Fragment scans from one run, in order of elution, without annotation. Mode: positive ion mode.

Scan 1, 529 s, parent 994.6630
strong (>30%): 86.101 199.188 201.131 227.182 229.125 290.220 310.206 311.206 328.215 342.209 441.279 441.299 441.316 554.383

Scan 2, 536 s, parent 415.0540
strong (>30%): 116.057
medium (5-30%): 88.025 89.068 116.110 172.119 174.124
weak (<5%): 59.999 90.021 184.127 200.006 224.085 296.226 297.927 361.287

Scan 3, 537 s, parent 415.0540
strong (>30%): 88.024 116.057 172.118
medium (5-30%): 118.048 128.147
weak (<5%): 57.067 90.022 117.058 117.144 173.127 214.962 223.069 261.185 270.287

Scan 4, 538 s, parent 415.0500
strong (>30%): 88.026 116.056
medium (5-30%): 59.993 117.060 172.120 173.816
weak (<5%): 61.989 89.027 107.092 118.058 133.107 173.113 315.003 360.205

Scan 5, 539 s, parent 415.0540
strong (>30%): 88.024 116.056
medium (5-30%): 117.061 172.121
weak (<5%): 59.995 89.021 90.024 93.074 114.034 118.055 128.145 148.027 276.905 384.969

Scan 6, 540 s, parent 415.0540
strong (>30%): 116.056
medium (5-30%): 88.025 172.122
weak (<5%): 59.990 90.019 109.067 117.060 118.052 128.146 134.010 173.118 204.099 211.973 213.968

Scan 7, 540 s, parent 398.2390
strong (>30%): 149.027
medium (5-30%): 121.032 150.031 240.107 252.072 266.087
weak (<5%): 93.037 149.060 224.075 239.100 250.089 267.093 268.101 296.135

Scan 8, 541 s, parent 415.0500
strong (>30%): 88.025 116.057
medium (5-30%): 172.120
weak (<5%): 59.990 117.063 118.059 128.149 136.058 148.024 177.975 288.041 296.058 399.008 415.047

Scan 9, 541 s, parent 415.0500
strong (>30%): 116.057
medium (5-30%): 88.026 117.057 172.120
weak (<5%): 57.072 59.994 118.051 128.147 177.979 194.116 209.957 229.987

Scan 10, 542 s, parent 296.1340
strong (>30%): 225.057 252.071 296.138
medium (5-30%): 105.036 141.074 152.064 196.077 197.066 210.076 224.078 226.061 238.095 266.092 267.093

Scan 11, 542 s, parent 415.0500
strong (>30%): 116.057
medium (5-30%): 88.025 117.060 172.119
weak (<5%): 57.072 59.994 118.053 128.147 173.122 211.974 229.965 326.970

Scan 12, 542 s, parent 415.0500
strong (>30%): 116.057
medium (5-30%): 88.025 172.121
weak (<5%): 59.993 89.027 90.019 117.061 118.053 128.148 173.121 211.966

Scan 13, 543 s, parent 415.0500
strong (>30%): 116.057
medium (5-30%): 88.025 172.120
weak (<5%): 59.993 117.059 118.049 128.147 173.123 211.971 213.967

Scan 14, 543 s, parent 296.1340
strong (>30%): 105.038 141.074 197.068 225.061 226.063 252.072 267.093 296.134
medium (5-30%): 165.072 168.081 181.071 208.068 253.072 266.087

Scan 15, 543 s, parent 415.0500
strong (>30%): 88.025 116.056
medium (5-30%): 172.120
weak (<5%): 59.993 89.027 117.059 118.051 128.147 173.123 211.967 213.963

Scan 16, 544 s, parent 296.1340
strong (>30%): 225.062 252.069 267.094 296.132
medium (5-30%): 115.059 151.062 169.073 177.077 195.010 197.067 213.021 224.076 238.086 266.091

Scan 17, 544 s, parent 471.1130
strong (>30%): 116.057 172.120
medium (5-30%): 173.123
weak (<5%): 117.058 118.048 128.151 192.999 204.088 268.032 284.022 296.142 319.009 360.362 471.109

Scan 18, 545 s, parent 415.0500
strong (>30%): 116.056
medium (5-30%): 88.025 172.120
weak (<5%): 59.993 117.058 118.053 128.145 211.969

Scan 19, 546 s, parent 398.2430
strong (>30%): 149.028
medium (5-30%): 121.032 150.031 240.107 252.071 266.087
weak (<5%): 93.037 224.075 225.063 241.111 250.092 267.094 268.102 296.135

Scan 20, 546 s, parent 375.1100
strong (>30%): 88.025 116.057
medium (5-30%): 118.049 172.123 266.976
weak (<5%): 73.048 90.019 117.055 144.959 171.018 174.120 253.980 268.997 271.007

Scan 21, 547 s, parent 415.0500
strong (>30%): 116.056
medium (5-30%): 88.025 172.120
weak (<5%): 57.073 59.993 117.060 118.053 128.148 173.125 211.963

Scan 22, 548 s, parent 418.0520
strong (>30%): 88.026 116.056
medium (5-30%): 117.061 118.053 172.121
weak (<5%): 57.073 59.991 59.999 89.024 90.023 119.060 128.149 173.124 213.966

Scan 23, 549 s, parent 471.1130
strong (>30%): 116.056 172.120
medium (5-30%): 117.057 173.124 356.060
weak (<5%): 57.072 128.146 147.083 173.197 174.031 174.123 192.072 269.949 281.189

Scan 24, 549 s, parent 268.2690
strong (>30%): 86.100 268.268
weak (<5%): 69.074 78.038 84.084 87.104 95.090 112.079 123.127 140.106 142.129 147.087 156.144 158.108

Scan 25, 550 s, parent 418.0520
strong (>30%): 88.025 116.056
medium (5-30%): 59.995 117.059 118.054 172.121
weak (<5%): 61.986 90.020 119.055 136.004 173.117 174.117 205.091 213.964

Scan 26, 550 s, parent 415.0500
strong (>30%): 116.056
medium (5-30%): 88.025 172.119
weak (<5%): 59.993 117.059 118.052 128.146 173.124

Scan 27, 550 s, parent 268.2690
strong (>30%): 86.100 268.271
medium (5-30%): 87.104 140.113 156.142
weak (<5%): 84.084 85.107 95.087 112.082 126.094 142.127 157.147 170.158 184.176

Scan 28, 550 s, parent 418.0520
strong (>30%): 88.025 116.057
medium (5-30%): 90.021 117.062 118.054 150.025 172.120
weak (<5%): 145.076 173.124 174.115 179.978 204.096 231.986 236.046

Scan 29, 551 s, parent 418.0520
strong (>30%): 116.057
medium (5-30%): 81.072 88.024 117.059 118.054 172.121
weak (<5%): 59.994 129.146 133.063 155.011 166.073 174.114 191.108 221.091

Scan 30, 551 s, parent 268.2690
strong (>30%): 86.100 268.270
medium (5-30%): 87.101 112.081 142.129
weak (<5%): 69.070 77.043 84.084 84.096 91.059 95.088 140.112 156.145 170.155

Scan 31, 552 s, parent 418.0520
strong (>30%): 116.057
medium (5-30%): 88.025 117.063 118.057 172.118
weak (<5%): 89.051 90.019 110.069 118.042 149.146 164.035 205.153 231.982 351.154

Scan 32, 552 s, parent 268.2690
strong (>30%): 86.100 268.270
medium (5-30%): 142.125 148.091 156.137
weak (<5%): 69.075 72.094 79.060 84.083 87.103 119.088 126.092 157.152 165.174

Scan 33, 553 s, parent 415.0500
strong (>30%): 116.056
medium (5-30%): 59.992 88.026 117.058 172.120
weak (<5%): 57.074 116.078 118.055 128.148 173.122 190.071 211.965

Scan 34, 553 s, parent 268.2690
strong (>30%): 86.100 268.272
medium (5-30%): 84.079 84.086 87.102 157.142
weak (<5%): 69.075 124.086 128.064 140.106 144.138 156.143 172.090 179.094

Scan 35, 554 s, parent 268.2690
strong (>30%): 86.100 268.272
medium (5-30%): 69.073 84.089 95.092 128.057 142.118 142.127 148.083 156.141 159.122 166.076 196.128 198.142

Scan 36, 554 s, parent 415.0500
strong (>30%): 88.025 116.056
medium (5-30%): 117.060 172.121
weak (<5%): 59.993 83.047 118.050 128.149 173.126 174.116 211.965 229.984 266.886 272.901

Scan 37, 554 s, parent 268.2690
strong (>30%): 86.099 268.268
medium (5-30%): 70.071 79.057 81.074 84.085 91.057 93.075 112.082 121.108 127.102 156.141 169.101 232.078

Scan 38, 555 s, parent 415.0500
strong (>30%): 116.056
medium (5-30%): 88.025 172.120
weak (<5%): 59.992 90.018 117.056 118.049 128.153 129.071 203.982 211.974 229.981 328.969

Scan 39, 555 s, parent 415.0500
strong (>30%): 88.024 116.057
medium (5-30%): 59.993 117.060 172.122
weak (<5%): 59.985 116.105 118.052 128.149 162.039 173.123 211.965 327.244 402.256

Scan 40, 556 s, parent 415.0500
strong (>30%): 116.056
medium (5-30%): 88.025 117.056 128.152 172.122 173.127
weak (<5%): 93.074 118.051 135.090 147.124 210.964 212.981 259.894 260.135

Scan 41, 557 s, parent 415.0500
strong (>30%): 116.056
medium (5-30%): 88.025 172.122 181.018
weak (<5%): 59.995 89.034 116.034 116.088 117.056 118.048 128.150 171.123 211.970 338.295

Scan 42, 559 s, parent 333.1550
strong (>30%): 191.001 207.038 209.014
medium (5-30%): 73.044 84.053 93.071 108.098 155.095 162.065 178.969 194.082 207.181 237.099 278.886

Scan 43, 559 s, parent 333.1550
strong (>30%): 191.006 207.038
medium (5-30%): 73.052 119.005 133.019 147.072 164.145 207.069 207.187 209.018 225.043 226.049 248.997
weak (<5%): 189.001

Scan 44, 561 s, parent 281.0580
strong (>30%): 222.943 248.995 250.973 265.028
medium (5-30%): 95.089 179.009 191.004 192.986 203.007 205.021 249.994 251.976 252.960 267.008

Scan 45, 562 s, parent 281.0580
strong (>30%): 178.968 248.994 250.971 265.024
medium (5-30%): 79.061 83.091 93.074 179.003 191.007 192.989 203.008 205.024 207.005 267.009

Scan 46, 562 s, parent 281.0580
strong (>30%): 178.974 205.020 248.992 249.994 250.976 265.026
medium (5-30%): 179.002 191.006 194.967 203.004 204.009 251.972 252.956 267.008

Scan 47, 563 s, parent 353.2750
strong (>30%): 248.994 265.020 266.028
medium (5-30%): 68.057 69.070 75.028 97.053 99.065 135.127 203.016 207.044 249.993 267.006 281.055

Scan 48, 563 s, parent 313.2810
strong (>30%): 191.007 207.037 248.994 265.026
medium (5-30%): 73.050 192.007 192.987 205.022 209.021 249.994 250.982 266.026 267.007 281.056

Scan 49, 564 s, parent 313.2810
strong (>30%): 191.003 207.038 248.995 265.026
medium (5-30%): 73.049 192.991 205.021 209.016 249.994 250.968 250.986 266.027 267.007 281.058

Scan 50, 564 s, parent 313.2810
strong (>30%): 191.005 207.036 248.996 265.027
medium (5-30%): 73.050 106.092 192.983 205.019 209.015 249.992 250.971 250.996 267.009 281.061

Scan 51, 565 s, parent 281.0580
strong (>30%): 69.073 79.057 81.074 83.089 91.058 93.073 95.089 97.068 97.104 100.079 107.088 121.106
medium (5-30%): 86.064 135.120

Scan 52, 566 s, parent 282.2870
strong (>30%): 69.074 79.056 81.073 83.088 93.073 95.088 97.067 97.106 107.089
medium (5-30%): 77.043 91.060 109.105 111.084 121.106

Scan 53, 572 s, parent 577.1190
strong (>30%): 494.024 496.016
medium (5-30%): 194.101 328.881 368.031 391.965 396.893 428.020 468.032 492.041 495.024 497.022 513.040
weak (<5%): 242.097

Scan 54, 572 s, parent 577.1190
strong (>30%): 494.020 495.021 496.016
medium (5-30%): 394.883 428.009 437.946 450.044 452.023 468.034 470.036 492.045 497.020 508.155
weak (<5%): 426.021

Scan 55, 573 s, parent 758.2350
strong (>30%): 221.091 281.057 341.025
medium (5-30%): 73.048 147.068 149.049 209.020 236.154 265.028 282.057 326.971 342.026 355.080 415.046

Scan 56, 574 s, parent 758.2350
strong (>30%): 281.058 341.023
medium (5-30%): 147.069 149.050 207.038 221.090 236.154 265.861 267.005 282.059 326.972 342.026 343.017 355.080

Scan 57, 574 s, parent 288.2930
strong (>30%): 176.068 177.073 178.080 203.076 204.087 232.082
medium (5-30%): 77.041 88.079 104.050 105.039 106.091 151.057 202.068 205.087

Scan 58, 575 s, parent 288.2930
strong (>30%): 105.038 151.058 176.066 177.073 203.078 204.085 232.080
medium (5-30%): 77.041 88.079 104.053 128.055 178.078 202.069 205.093

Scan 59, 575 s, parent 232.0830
strong (>30%): 151.058 176.067 177.072 203.078
medium (5-30%): 150.052 152.061 202.071 204.084 232.082
weak (<5%): 77.043 126.039 175.058 178.080 201.062

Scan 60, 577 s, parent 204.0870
strong (>30%): 151.058 176.066 177.069 202.070 204.085
medium (5-30%): 150.050 152.064 175.057 178.075 201.061
weak (<5%): 77.044 104.052 128.053 164.062

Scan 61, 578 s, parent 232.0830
strong (>30%): 151.059 176.067 177.072 203.078
medium (5-30%): 150.051 152.062 175.058 178.077 202.071 204.085 232.082
weak (<5%): 77.042 126.038 201.063

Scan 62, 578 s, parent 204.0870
strong (>30%): 151.057 176.066 177.069 204.085
medium (5-30%): 150.051 152.065 175.059 178.077 201.064 202.070
weak (<5%): 77.040 126.050 128.054 153.071

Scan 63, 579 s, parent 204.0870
strong (>30%): 151.058 176.066 177.068 202.070 204.084
medium (5-30%): 150.052 152.064 175.058 178.081 201.063
weak (<5%): 128.051 149.042 153.067 163.062

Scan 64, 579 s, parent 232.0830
strong (>30%): 151.059 176.067 177.072 203.078
medium (5-30%): 126.037 152.063 202.071 204.085 232.082
weak (<5%): 150.051 175.058 178.078 201.062 205.087

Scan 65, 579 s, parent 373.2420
strong (>30%): 373.242
medium (5-30%): 71.073 73.083 91.053 106.091 107.058 147.121 170.106 205.029 229.124 252.173 268.003 271.066 284.195

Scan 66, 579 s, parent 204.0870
strong (>30%): 151.059 176.066 177.069 202.068 204.086
medium (5-30%): 128.053 150.050 152.067 175.060 178.065 178.085 201.061
weak (<5%): 163.056 174.051

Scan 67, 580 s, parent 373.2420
strong (>30%): 373.245
medium (5-30%): 70.070 91.058 230.122 290.050 335.259 343.088
weak (<5%): 88.083 101.068 108.048 174.099 244.125 252.973 254.928

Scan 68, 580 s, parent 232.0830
strong (>30%): 151.058 176.067 177.072 203.078
medium (5-30%): 150.050 152.064 178.073 202.069 204.085 232.082
weak (<5%): 77.044 126.037 175.061 201.061

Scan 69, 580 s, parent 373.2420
strong (>30%): 373.243
medium (5-30%): 73.049 106.089 229.129 268.006 332.149
weak (<5%): 91.053 105.032 109.100 117.071 133.075 147.074 205.088 232.089

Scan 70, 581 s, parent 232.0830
strong (>30%): 151.058 176.066 177.072 203.079 204.086
medium (5-30%): 150.054 175.061 178.075 201.062 202.067 205.090 232.080
weak (<5%): 99.025 152.063

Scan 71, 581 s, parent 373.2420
strong (>30%): 106.086 373.242
medium (5-30%): 73.050 88.028 88.081 91.058 113.080 141.111 147.083 208.122 229.124 250.972 253.951 267.019

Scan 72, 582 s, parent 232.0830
strong (>30%): 151.057 176.067 177.072 203.079 204.083
medium (5-30%): 77.042 126.038 152.064 175.059 178.080 201.062 202.071 205.090 232.082

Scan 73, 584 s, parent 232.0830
strong (>30%): 151.057 176.065 177.070 203.078
medium (5-30%): 150.047 152.067 154.033 175.060 178.073 189.068 201.063 202.068 204.086 204.096

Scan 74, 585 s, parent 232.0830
strong (>30%): 151.060 176.065 177.072 203.080
medium (5-30%): 75.028 77.043 108.054 126.042 143.089 150.053 152.067 153.861 202.068 204.092

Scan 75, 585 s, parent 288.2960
strong (>30%): 88.078 151.057 177.073 203.080 204.088 232.087
medium (5-30%): 70.069 77.036 93.043 105.035 106.091 124.090 132.961 178.079

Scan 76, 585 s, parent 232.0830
strong (>30%): 151.059 176.066 177.070 203.078 204.080
medium (5-30%): 105.041 110.076 118.074 144.086 150.045 151.867 191.074 202.068 205.068

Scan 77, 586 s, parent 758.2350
strong (>30%): 281.058 341.028
medium (5-30%): 73.048 147.070 149.049 207.037 221.091 267.009 282.060 326.977 342.029 343.028 355.077 415.053

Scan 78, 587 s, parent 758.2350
strong (>30%): 147.070 221.089 281.058 341.025
medium (5-30%): 73.050 149.050 207.038 267.010 282.057 299.060 324.992 326.972 342.020 343.026

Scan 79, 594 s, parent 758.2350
strong (>30%): 147.071 221.090 281.057 341.025
medium (5-30%): 73.051 149.050 207.036 222.085 267.002 282.058 283.059 326.971 342.027 355.070

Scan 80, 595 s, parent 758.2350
strong (>30%): 147.069 281.058 341.024
medium (5-30%): 149.050 207.037 221.089 267.006 282.060 299.069 326.972 327.973 342.024 355.076 415.053

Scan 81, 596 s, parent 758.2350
strong (>30%): 281.058 341.026
medium (5-30%): 73.050 147.068 149.051 207.036 221.089 222.089 267.006 282.060 326.975 342.022 355.074 415.045

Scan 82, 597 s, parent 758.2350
strong (>30%): 147.069 281.057 341.023
medium (5-30%): 149.050 207.038 221.088 225.051 267.008 282.058 283.052 324.995 326.971 342.029 415.040

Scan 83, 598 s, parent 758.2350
strong (>30%): 147.069 221.090 281.057 341.024
medium (5-30%): 73.050 149.049 207.038 225.047 282.057 283.057 324.994 326.973 342.024 355.081

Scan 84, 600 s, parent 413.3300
strong (>30%): 413.329
medium (5-30%): 61.011 116.058 129.076 169.108 171.954 193.099 283.262 326.972 356.866 373.265
weak (<5%): 82.075 184.130 191.048

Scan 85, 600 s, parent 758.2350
strong (>30%): 281.057 341.023
medium (5-30%): 147.070 149.049 207.038 221.089 267.003 282.056 299.070 326.974 342.023 355.080 415.040 416.045

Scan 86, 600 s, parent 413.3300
strong (>30%): 413.335
medium (5-30%): 57.072 59.988 116.056 199.158 223.142 371.136
weak (<5%): 88.009 113.076 211.169 211.966 252.090 279.974 288.037

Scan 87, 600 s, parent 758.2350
strong (>30%): 147.070 281.057 341.024
medium (5-30%): 149.047 207.037 221.089 265.024 267.006 282.055 299.062 326.977 342.026 355.077 415.046

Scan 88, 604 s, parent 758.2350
strong (>30%): 147.069 221.090 281.057 341.024
medium (5-30%): 73.052 149.047 207.037 267.008 268.984 282.056 324.988 326.970 342.027 415.040

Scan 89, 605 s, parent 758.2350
strong (>30%): 281.057 341.024
medium (5-30%): 73.051 147.070 149.050 207.037 221.090 267.004 282.058 324.993 326.974 342.024 343.027 415.043

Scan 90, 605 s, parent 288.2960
strong (>30%): 88.078 106.090
medium (5-30%): 84.948 96.088 156.971 158.962 203.078 216.091 273.127
weak (<5%): 77.038 129.069 138.949 138.976 206.025

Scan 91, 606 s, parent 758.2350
strong (>30%): 147.071 281.057 341.024
medium (5-30%): 149.048 207.037 221.090 267.005 282.055 283.050 324.993 326.974 342.023 355.078 415.048

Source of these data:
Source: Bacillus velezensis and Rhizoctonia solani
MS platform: Xevo G2 Q-Tof
Study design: Bacillus velezensis was grown alone and in co-culture with the pathogens Burkholderia glumae, Gaeumannomyces graminis and Rhizoctonia solani on LB or PDA. Extracts from monocultures, co-culture zones and interaction zones were compared with medium blanks to study metabolites produced during antagonism.
Preparation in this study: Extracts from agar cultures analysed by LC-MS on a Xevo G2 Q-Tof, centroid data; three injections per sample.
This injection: treatment: co-culture with R. solani; setting: co-culture zone, B. velezensis side
Project: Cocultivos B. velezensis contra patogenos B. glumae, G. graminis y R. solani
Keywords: coculture
